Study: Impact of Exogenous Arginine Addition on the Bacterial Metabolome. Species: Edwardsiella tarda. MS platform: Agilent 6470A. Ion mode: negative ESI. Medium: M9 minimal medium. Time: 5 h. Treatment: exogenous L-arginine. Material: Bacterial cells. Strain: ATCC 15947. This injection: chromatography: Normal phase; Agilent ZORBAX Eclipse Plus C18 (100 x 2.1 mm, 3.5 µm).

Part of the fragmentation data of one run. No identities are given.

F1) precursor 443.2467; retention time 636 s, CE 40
**70-100%** 359.154 / 102.955
**30-70%** 427.215 / 238.931
**10-30%** 443.247 / 112.984
**0-10%** 170.943 / 360.153 / 428.217 / 306.919 / 170.992 / 197.067

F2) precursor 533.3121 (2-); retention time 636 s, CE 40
**70-100%** 267.232
**30-70%** 295.264 / 152.995 / 268.236
**10-30%** 78.958 / 533.312 / 465.279
**0-10%** 146.922 / 192.929 / 799.408 / 90.932 / 771.382 / 695.386 / 296.266

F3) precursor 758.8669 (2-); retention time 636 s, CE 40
**70-100%** 112.984 / 217.684
**30-70%** 248.960
**10-30%** 217.710 / 316.947 / 384.935 / 452.928 / 180.972 / 656.881
**0-10%** 303.459 / 339.561 / 267.233 / 256.919 / 182.839

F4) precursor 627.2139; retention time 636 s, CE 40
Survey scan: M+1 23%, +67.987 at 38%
**70-100%** 255.233
**30-70%** 423.255 / 218.765 / 218.792 / 112.984 / 491.239
**10-30%** 167.011 / 78.957 / 561.797 / 113.119 / 264.766

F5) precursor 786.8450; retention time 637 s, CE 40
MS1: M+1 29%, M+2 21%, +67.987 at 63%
**70-100%** 174.955
**10-30%** 378.918 / 146.960 / 220.747 / 310.931 / 242.943 / 446.905 / 115.919
**0-10%** 768.614 / 398.065 / 204.230 / 205.262

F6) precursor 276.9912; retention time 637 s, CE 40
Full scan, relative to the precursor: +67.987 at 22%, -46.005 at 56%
**70-100%** 192.989 / 276.991
**30-70%** 256.982 / 209.004 / 228.989 / 115.920
**10-30%** 216.988 / 184.925 / 204.209

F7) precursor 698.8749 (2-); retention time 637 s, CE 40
**70-100%** 112.984
**30-70%** 290.948 / 218.737 / 222.959 / 426.924
**10-30%** 267.233 / 154.973 / 358.936 / 218.759 / 494.911
**0-10%** 1251.391 / 218.715 / 463.788 / 922.131

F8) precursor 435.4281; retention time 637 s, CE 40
**70-100%** 267.233
**0-10%** 78.958 / 167.010 / 110.984 / 268.236 / 185.021

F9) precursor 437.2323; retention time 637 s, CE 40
**70-100%** 269.239
**30-70%** 267.233 / 268.236
**10-30%** 78.958 / 110.984 / 269.211 / 220.952 / 167.011
**0-10%** 164.927 / 232.914 / 168.013 / 80.962 / 178.162 / 174.955

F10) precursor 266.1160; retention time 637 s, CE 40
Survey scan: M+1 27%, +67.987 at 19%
**70-100%** 266.117 / 115.919 / 130.943
**30-70%** 61.987 / 100.932
**10-30%** 136.016 / 234.088 / 129.974 / 220.934 / 224.861 / 96.959 / 78.958

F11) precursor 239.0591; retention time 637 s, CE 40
**70-100%** 223.028
**30-70%** 102.956
**0-10%** 74.989 / 91.021 / 112.984 / 224.029 / 93.000 / 149.009 / 206.996 / 218.987 / 190.991 / 170.943

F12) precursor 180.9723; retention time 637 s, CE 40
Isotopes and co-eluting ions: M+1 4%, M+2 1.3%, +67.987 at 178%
**70-100%** 112.984
**0-10%** 68.995 / 112.961 / 84.989 / 92.919

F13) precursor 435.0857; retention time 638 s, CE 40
**70-100%** 267.233
**0-10%** 78.958 / 167.010 / 110.984 / 268.237 / 218.955 / 185.021 / 267.162

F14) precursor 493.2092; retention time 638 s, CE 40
**70-100%** 267.233 / 218.161
**10-30%** 435.254 / 218.135 / 493.211 / 268.237 / 296.267 / 152.995 / 257.239 / 227.202 / 78.958 / 425.258 / 255.232
**0-10%** 110.984

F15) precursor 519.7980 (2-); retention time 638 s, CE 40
**70-100%** 267.233 / 112.984
**30-70%** 248.959 / 152.994
**10-30%** 316.948 / 78.958 / 218.147 / 771.368 / 254.221
**0-10%** 268.236 / 281.249 / 180.973 / 451.267 / 224.856

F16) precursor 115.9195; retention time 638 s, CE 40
**70-100%** 115.920
**10-30%** 99.925
**0-10%** 100.925

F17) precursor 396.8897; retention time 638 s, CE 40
**70-100%** 228.204 / 90.932
**30-70%** 192.928 / 146.922 / 227.202
**10-30%** 115.920 / 78.958 / 63.040 / 336.892 / 96.905 / 193.812
**0-10%** 64.062

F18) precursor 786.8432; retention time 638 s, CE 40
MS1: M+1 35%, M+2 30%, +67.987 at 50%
**70-100%** 174.955
**10-30%** 146.960 / 378.918 / 242.944 / 310.931 / 680.973 / 115.921
**0-10%** 90.901 / 140.880 / 171.931 / 301.852

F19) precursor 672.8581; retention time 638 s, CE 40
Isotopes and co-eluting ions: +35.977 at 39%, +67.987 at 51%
**70-100%** 219.813 / 112.985
**10-30%** 267.233 / 316.948 / 248.963 / 78.958 / 51.002 / 497.012 / 207.844 / 454.421 / 98.008 / 93.077

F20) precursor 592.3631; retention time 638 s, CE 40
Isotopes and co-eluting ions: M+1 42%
**70-100%** 279.233
**30-70%** 152.995 / 217.820
**10-30%** 78.958 / 217.782 / 267.234 / 387.036 / 179.119 / 112.984

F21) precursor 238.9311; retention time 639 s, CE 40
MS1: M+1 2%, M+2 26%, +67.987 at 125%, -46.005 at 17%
**70-100%** 223.028
**30-70%** 102.956
**0-10%** 91.021 / 220.010 / 74.989 / 149.008 / 112.984 / 224.028 / 93.000 / 206.995 / 135.947

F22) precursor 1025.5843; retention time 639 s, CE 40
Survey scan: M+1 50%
**70-100%** 152.995 / 78.958
**30-70%** 267.233 / 1025.588 / 560.302
**0-10%** 221.104 / 221.079 / 112.985 / 96.968 / 547.440 / 781.693 / 659.860

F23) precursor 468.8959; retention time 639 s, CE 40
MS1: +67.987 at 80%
**70-100%** 112.985
**30-70%** 248.962 / 284.999
**10-30%** 304.996 / 467.348 / 127.097

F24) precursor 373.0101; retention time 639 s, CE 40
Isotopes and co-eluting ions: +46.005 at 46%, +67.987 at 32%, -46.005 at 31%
**70-100%** 332.993 / 284.269 / 312.991 / 228.988 / 120.149 / 174.956
**30-70%** 140.961 / 76.913

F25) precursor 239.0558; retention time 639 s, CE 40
**70-100%** 224.028
**10-30%** 104.952
**0-10%** 224.864 / 91.020 / 225.026 / 74.989

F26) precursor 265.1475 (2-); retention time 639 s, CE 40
**70-100%** 265.147
**30-70%** 218.841 / 96.959 / 112.984
**10-30%** 244.985 / 61.987 / 216.990 / 130.943 / 128.949 / 196.868 / 129.975 / 178.992 / 113.925 / 115.920

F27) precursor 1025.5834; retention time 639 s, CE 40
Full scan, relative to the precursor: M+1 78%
**70-100%** 152.995 / 78.958
**30-70%** 267.233 / 1025.588 / 560.298
**10-30%** 219.841
**0-10%** 96.968 / 112.985 / 710.262 / 421.237 / 268.236 / 377.194 / 857.892 / 259.188

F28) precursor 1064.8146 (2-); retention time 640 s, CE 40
**70-100%** 248.960
**30-70%** 218.837 / 520.908 / 316.948 / 452.921 / 588.894 / 384.933 / 180.973
**10-30%** 656.884 / 152.995 / 724.865 / 218.862 / 267.235
**0-10%** 174.955

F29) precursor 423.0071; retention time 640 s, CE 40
**70-100%** 255.233
**0-10%** 167.010 / 78.958 / 110.984 / 185.021 / 254.220 / 256.235 / 255.169 / 255.314

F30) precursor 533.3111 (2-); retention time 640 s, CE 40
**70-100%** 267.233 / 295.263
**30-70%** 268.236 / 152.995 / 465.280
**10-30%** 78.958 / 90.932 / 799.397 / 146.922 / 192.928
**0-10%** 328.900 / 771.356 / 296.267 / 271.121

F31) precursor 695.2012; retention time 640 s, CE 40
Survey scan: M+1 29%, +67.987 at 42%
**70-100%** 255.232
**30-70%** 112.984 / 491.240 / 423.253 / 78.958
**10-30%** 227.200 / 115.920 / 678.073 / 167.012

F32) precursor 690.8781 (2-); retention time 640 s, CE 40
**70-100%** 217.786 / 112.984
**10-30%** 248.960 / 316.947 / 180.972
**0-10%** 303.451 / 452.921 / 130.943 / 1091.807 / 551.927 / 384.933

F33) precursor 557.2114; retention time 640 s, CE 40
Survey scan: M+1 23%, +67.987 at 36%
**70-100%** 148.956 / 253.217
**30-70%** 217.928 / 217.968 / 421.239 / 284.931 / 352.918 / 152.995 / 78.958 / 224.874
**10-30%** 224.852 / 58.023 / 368.196 / 446.842

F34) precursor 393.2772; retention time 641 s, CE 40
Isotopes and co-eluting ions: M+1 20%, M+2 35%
**70-100%** 225.185 / 130.943 / 115.919
**30-70%** 352.982 / 188.903 / 332.997 / 188.931 / 204.020 / 189.931
**10-30%** 156.955

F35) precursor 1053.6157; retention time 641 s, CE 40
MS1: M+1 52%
**70-100%** 152.995
**30-70%** 78.958 / 1053.620 / 267.233
**10-30%** 295.264 / 560.302
**0-10%** 588.333 / 96.968 / 112.984 / 511.114 / 171.005 / 77.985 / 181.921 / 124.832

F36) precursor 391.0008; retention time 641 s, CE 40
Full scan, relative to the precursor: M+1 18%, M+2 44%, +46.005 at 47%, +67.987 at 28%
**70-100%** 303.444 / 266.989
**30-70%** 58.475 / 152.147 / 55.458 / 108.387

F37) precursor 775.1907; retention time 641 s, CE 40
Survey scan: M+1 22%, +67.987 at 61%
**70-100%** 267.234 / 112.985
**30-70%** 503.241 / 224.863 / 435.249
**10-30%** 216.902 / 105.913 / 555.996 / 78.958 / 505.101

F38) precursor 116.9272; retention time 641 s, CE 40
**70-100%** 116.928
**10-30%** 99.925
**0-10%** 100.925 / 101.923

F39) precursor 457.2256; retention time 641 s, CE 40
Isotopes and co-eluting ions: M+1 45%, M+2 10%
**70-100%** 115.919
**10-30%** 100.932 / 457.227
**0-10%** 172.954 / 116.927 / 99.924 / 232.744 / 70.879 / 64.072

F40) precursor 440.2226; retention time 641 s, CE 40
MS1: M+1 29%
**70-100%** 440.223 / 99.925
**30-70%** 155.951
**10-30%** 115.919
**0-10%** 116.927 / 283.264 / 165.183 / 140.116

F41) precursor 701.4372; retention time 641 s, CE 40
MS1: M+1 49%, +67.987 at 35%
**70-100%** 227.201
**30-70%** 255.232 / 633.449
**10-30%** 267.234 / 78.958
**0-10%** 112.985 / 448.772 / 110.984 / 93.937

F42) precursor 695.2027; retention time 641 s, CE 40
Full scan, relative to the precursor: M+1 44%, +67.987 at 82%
**70-100%** 255.233
**30-70%** 491.241
**10-30%** 112.984 / 423.253 / 78.958 / 167.012 / 95.872 / 115.920 / 227.202 / 683.654 / 110.984 / 483.288 / 162.834
**0-10%** 220.001

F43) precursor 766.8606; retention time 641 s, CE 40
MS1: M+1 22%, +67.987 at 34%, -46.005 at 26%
**70-100%** 112.984
**30-70%** 426.926 / 290.950 / 222.961
**10-30%** 358.935 / 546.651 / 224.865 / 494.071 / 614.991 / 169.155 / 154.973 / 470.760 / 93.044 / 85.991

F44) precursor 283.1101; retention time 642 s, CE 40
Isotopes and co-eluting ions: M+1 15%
**70-100%** 283.110
**10-30%** 267.080
**0-10%** 216.988 / 262.994 / 268.088 / 104.953 / 214.992 / 222.979 / 166.991 / 64.940 / 178.990 / 88.106 / 83.908 / 113.940

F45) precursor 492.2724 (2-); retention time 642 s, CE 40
**70-100%** 256.236 / 424.254
**30-70%** 267.233 / 255.233 / 295.264 / 492.267 / 227.201
**10-30%** 78.958 / 152.995 / 219.723 / 167.010
**0-10%** 219.749 / 424.316 / 256.265

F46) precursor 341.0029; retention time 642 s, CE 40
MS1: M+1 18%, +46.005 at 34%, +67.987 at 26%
**70-100%** 218.262
**10-30%** 252.989 / 216.989 / 260.863 / 122.907

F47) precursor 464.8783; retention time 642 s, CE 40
**70-100%** 267.233
**10-30%** 78.958 / 268.236
**0-10%** 196.038 / 140.010 / 214.047 / 267.260 / 224.863 / 152.995 / 228.206 / 90.932 / 95.994

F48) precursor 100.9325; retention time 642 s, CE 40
**70-100%** 100.932
**0-10%** 86.000 / 83.929

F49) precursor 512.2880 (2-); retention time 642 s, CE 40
**70-100%** 267.233
**10-30%** 152.995 / 512.288 / 218.111 / 78.958 / 757.344
**0-10%** 268.236 / 104.952 / 603.346 / 102.956 / 240.929 / 112.984 / 387.176 / 303.446

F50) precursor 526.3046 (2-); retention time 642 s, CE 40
**70-100%** 267.233 / 295.264
**30-70%** 152.995 / 526.303
**10-30%** 78.958 / 757.347 / 268.235
**0-10%** 296.267 / 785.385 / 303.437 / 603.340 / 549.313 / 532.561 / 222.074

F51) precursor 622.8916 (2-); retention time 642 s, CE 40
**70-100%** 112.984 / 152.995
**30-70%** 303.448 / 267.233 / 374.394 / 88.188 / 221.118 / 104.952 / 182.875

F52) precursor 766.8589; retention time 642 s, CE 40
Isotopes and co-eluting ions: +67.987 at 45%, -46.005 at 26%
**70-100%** 219.197 / 112.984
**30-70%** 290.949 / 222.961
**10-30%** 426.923 / 154.973 / 358.938 / 86.985

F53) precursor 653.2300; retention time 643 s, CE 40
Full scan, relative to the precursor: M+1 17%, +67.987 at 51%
**70-100%** 281.249
**30-70%** 449.265
**10-30%** 517.254 / 112.984 / 174.955
**0-10%** 242.944 / 238.013 / 195.946

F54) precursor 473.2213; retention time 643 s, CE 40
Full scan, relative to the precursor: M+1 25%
**70-100%** 218.242
**30-70%** 99.925 / 116.927
**10-30%** 115.920 / 200.881 / 63.947

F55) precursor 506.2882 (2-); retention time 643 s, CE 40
**70-100%** 217.631
**30-70%** 267.233
**10-30%** 506.285 / 152.994 / 255.232 / 253.217 / 281.248 / 78.958
**0-10%** 268.238 / 303.445 / 227.200 / 959.797 / 254.217 / 77.702

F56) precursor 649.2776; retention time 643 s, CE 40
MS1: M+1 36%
**70-100%** 78.958
**30-70%** 104.952 / 152.995 / 171.005 / 112.984 / 649.276
**10-30%** 240.928 / 308.916 / 224.858 / 267.235 / 483.198 / 633.662 / 212.161 / 160.863

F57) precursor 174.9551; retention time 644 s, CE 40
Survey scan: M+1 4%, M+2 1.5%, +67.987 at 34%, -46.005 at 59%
**70-100%** 146.960
**30-70%** 118.965
**10-30%** 174.955
**0-10%** 160.976 / 116.927 / 132.981 / 102.970 / 146.988 / 154.991 / 147.964 / 146.925

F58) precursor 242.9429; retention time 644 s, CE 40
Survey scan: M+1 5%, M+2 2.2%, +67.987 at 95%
**70-100%** 174.955 / 146.960
**10-30%** 118.965
**0-10%** 160.976 / 202.992 / 182.987 / 130.943 / 52.046

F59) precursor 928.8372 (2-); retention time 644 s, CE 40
**70-100%** 248.960 / 452.922 / 384.935
**30-70%** 316.947 / 520.911 / 180.972 / 588.898
**10-30%** 220.421
**0-10%** 656.893 / 724.875 / 792.861 / 860.853 / 458.882 / 333.432

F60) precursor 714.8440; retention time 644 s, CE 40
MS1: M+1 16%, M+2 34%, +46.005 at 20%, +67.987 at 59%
**70-100%** 102.956
**30-70%** 306.920 / 112.984 / 238.931
**10-30%** 267.232 / 374.908 / 442.898 / 88.054 / 559.334 / 105.145
**0-10%** 364.874

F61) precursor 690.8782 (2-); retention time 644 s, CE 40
**70-100%** 112.984
**30-70%** 248.961
**10-30%** 316.947 / 452.926 / 224.871 / 384.936 / 224.849 / 180.972 / 1079.499
**0-10%** 227.200 / 1185.793 / 653.020 / 520.917 / 360.866

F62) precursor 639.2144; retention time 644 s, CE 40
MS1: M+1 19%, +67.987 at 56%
**70-100%** 267.232
**30-70%** 435.254 / 503.239
**10-30%** 112.984 / 78.958 / 167.009
**0-10%** 155.098 / 317.131

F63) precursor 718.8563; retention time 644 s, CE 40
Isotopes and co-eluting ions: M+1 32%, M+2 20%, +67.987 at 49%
**70-100%** 174.955
**10-30%** 146.960 / 378.916 / 310.931 / 221.208 / 242.942
**0-10%** 117.038

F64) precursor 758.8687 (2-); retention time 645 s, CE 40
**70-100%** 112.984
**30-70%** 248.960
**10-30%** 316.948 / 180.973 / 152.995 / 384.936 / 520.911
**0-10%** 452.921 / 267.235 / 1142.974 / 224.867 / 268.239 / 157.423 / 526.486

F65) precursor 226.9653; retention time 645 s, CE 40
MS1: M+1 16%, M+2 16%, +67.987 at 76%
**70-100%** 158.978 / 130.982
**30-70%** 219.113
**10-30%** 114.987 / 162.998 / 142.992 / 102.987 / 86.993
**0-10%** 178.992 / 70.998 / 92.995 / 214.818 / 166.992 / 168.903

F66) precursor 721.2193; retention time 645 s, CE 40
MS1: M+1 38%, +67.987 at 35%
**70-100%** 281.249
**30-70%** 112.984 / 517.255
**10-30%** 449.265
**0-10%** 78.958 / 459.849 / 249.071 / 563.159 / 331.681 / 88.970

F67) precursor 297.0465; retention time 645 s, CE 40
**70-100%** 297.048 / 92.927
**30-70%** 149.008 / 264.984
**10-30%** 160.974 / 102.956 / 132.979 / 256.983 / 228.988 / 276.986 / 140.994 / 148.933

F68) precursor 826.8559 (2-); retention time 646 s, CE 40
**70-100%** 248.960
**30-70%** 316.947 / 384.934 / 180.972 / 452.923 / 520.911 / 303.455
**10-30%** 588.903 / 1309.060 / 656.890 / 889.730 / 264.760 / 357.222 / 176.969

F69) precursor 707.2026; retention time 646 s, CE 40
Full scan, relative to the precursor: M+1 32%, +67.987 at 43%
**70-100%** 267.233
**30-70%** 112.984
**10-30%** 503.238 / 435.254 / 224.866 / 167.011 / 60.952 / 310.238 / 113.040

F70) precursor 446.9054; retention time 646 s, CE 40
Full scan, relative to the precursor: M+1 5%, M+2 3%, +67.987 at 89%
**70-100%** 174.955
**30-70%** 242.943 / 146.960
**0-10%** 220.941 / 220.916 / 310.930 / 118.965 / 147.966 / 72.956 / 203.064 / 251.789

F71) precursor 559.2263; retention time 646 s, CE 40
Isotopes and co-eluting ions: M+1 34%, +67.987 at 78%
**70-100%** 255.233 / 217.762
**30-70%** 423.253
**10-30%** 491.242 / 167.011
**0-10%** 112.984 / 267.233 / 78.958 / 518.044 / 110.983

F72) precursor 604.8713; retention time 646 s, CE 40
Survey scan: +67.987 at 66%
**70-100%** 112.985
**30-70%** 219.030 / 248.961 / 219.058 / 152.995
**10-30%** 78.958 / 267.233 / 180.973 / 115.920

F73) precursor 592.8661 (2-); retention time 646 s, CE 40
**70-100%** 279.233
**30-70%** 152.994
**10-30%** 267.233 / 280.237 / 415.228
**0-10%** 303.451 / 167.010 / 1083.512 / 348.564 / 912.795 / 867.423 / 831.677 / 106.705 / 905.494

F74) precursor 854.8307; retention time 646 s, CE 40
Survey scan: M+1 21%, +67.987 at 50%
**70-100%** 174.955
**30-70%** 146.960 / 378.919 / 310.932
**10-30%** 242.942 / 446.907 / 112.985 / 254.770

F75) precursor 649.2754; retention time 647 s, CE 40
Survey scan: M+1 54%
**70-100%** 78.958 / 152.995
**30-70%** 104.953 / 171.006 / 112.984 / 649.278
**10-30%** 308.916 / 240.929 / 421.233 / 130.943
**0-10%** 131.052

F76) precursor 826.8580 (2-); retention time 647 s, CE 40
**70-100%** 248.961
**30-70%** 316.949 / 384.936 / 452.924 / 180.972
**10-30%** 588.898 / 520.911 / 835.669 / 303.455 / 1259.989 / 295.637 / 118.186 / 182.887

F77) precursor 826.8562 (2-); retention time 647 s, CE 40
**70-100%** 218.775 / 248.961
**30-70%** 316.947 / 180.972
**10-30%** 520.911 / 588.900 / 452.923 / 656.889 / 724.878 / 454.431 / 416.582 / 171.722 / 1493.745 / 384.935

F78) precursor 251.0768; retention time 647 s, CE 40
**70-100%** 112.984 / 114.989
**10-30%** 210.998 / 182.987 / 190.992 / 229.050 / 206.108 / 116.927

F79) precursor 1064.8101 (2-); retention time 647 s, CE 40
**70-100%** 248.960 / 217.815
**30-70%** 520.909 / 316.947 / 384.935 / 588.899 / 180.972 / 452.923
**10-30%** 656.885 / 152.995 / 724.874 / 267.234
**0-10%** 1655.453 / 1810.176

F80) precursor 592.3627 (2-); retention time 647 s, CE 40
**70-100%** 279.233
**30-70%** 152.995
**10-30%** 217.783 / 267.233 / 415.228 / 280.236
**0-10%** 217.831 / 112.985 / 217.709 / 217.745 / 505.964 / 278.315 / 121.503

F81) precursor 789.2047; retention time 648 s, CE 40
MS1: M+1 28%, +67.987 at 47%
**70-100%** 281.248 / 112.984
**30-70%** 517.254
**10-30%** 694.102 / 449.269 / 285.028 / 449.091 / 206.069 / 114.907 / 227.274 / 99.073 / 66.065

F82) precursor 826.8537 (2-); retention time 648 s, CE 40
**70-100%** 248.960 / 218.261 / 218.288
**30-70%** 316.948 / 384.936 / 180.973 / 656.886
**10-30%** 452.923 / 303.439 / 520.914 / 573.672 / 202.574 / 754.550 / 148.148

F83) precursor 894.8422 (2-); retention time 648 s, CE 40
**70-100%** 248.960
**30-70%** 316.948 / 180.972 / 152.995
**10-30%** 588.895 / 223.042 / 724.873 / 452.924 / 384.937 / 267.233 / 520.913 / 1510.029 / 1015.639 / 513.691

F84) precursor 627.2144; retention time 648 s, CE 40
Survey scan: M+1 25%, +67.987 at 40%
**70-100%** 255.234
**30-70%** 423.258 / 112.984
**10-30%** 441.017 / 464.154 / 494.766 / 106.006 / 136.045

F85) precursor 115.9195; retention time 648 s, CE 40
**70-100%** 115.920
**30-70%** 99.925
**0-10%** 100.925

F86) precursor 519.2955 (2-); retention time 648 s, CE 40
**70-100%** 267.233
**30-70%** 451.271 / 152.995 / 283.254
**10-30%** 110.975 / 281.248 / 78.958 / 178.963 / 282.252 / 519.296
**0-10%** 253.216 / 303.436 / 268.234 / 134.046

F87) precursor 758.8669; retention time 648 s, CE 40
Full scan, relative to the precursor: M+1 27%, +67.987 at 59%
**70-100%** 112.984 / 219.063
**30-70%** 248.958 / 219.037 / 152.995
**10-30%** 180.972 / 209.770 / 93.031 / 130.986 / 141.858

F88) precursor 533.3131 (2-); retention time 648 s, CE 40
**70-100%** 267.233 / 295.264
**30-70%** 152.995 / 268.235 / 78.958 / 533.317 / 465.283
**10-30%** 192.928 / 146.922 / 328.899 / 115.919 / 296.268 / 90.932 / 157.171

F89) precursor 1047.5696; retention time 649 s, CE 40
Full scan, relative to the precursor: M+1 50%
**70-100%** 152.995 / 267.233
**30-70%** 78.958 / 1047.567
**10-30%** 112.984
**0-10%** 560.303 / 96.968 / 224.859 / 228.138 / 823.719 / 845.385 / 922.730 / 94.068 / 95.006

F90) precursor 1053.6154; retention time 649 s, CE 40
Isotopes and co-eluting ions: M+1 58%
**70-100%** 152.995 / 78.958
**30-70%** 1053.620 / 267.233
**10-30%** 295.263 / 560.296 / 588.329
**0-10%** 96.968 / 112.984 / 140.011 / 218.022 / 449.268 / 244.800

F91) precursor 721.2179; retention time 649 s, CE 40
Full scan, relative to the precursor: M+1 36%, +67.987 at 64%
**70-100%** 281.248
**30-70%** 112.984 / 217.763 / 517.253
**10-30%** 449.268 / 174.955
**0-10%** 305.854 / 291.755 / 399.446
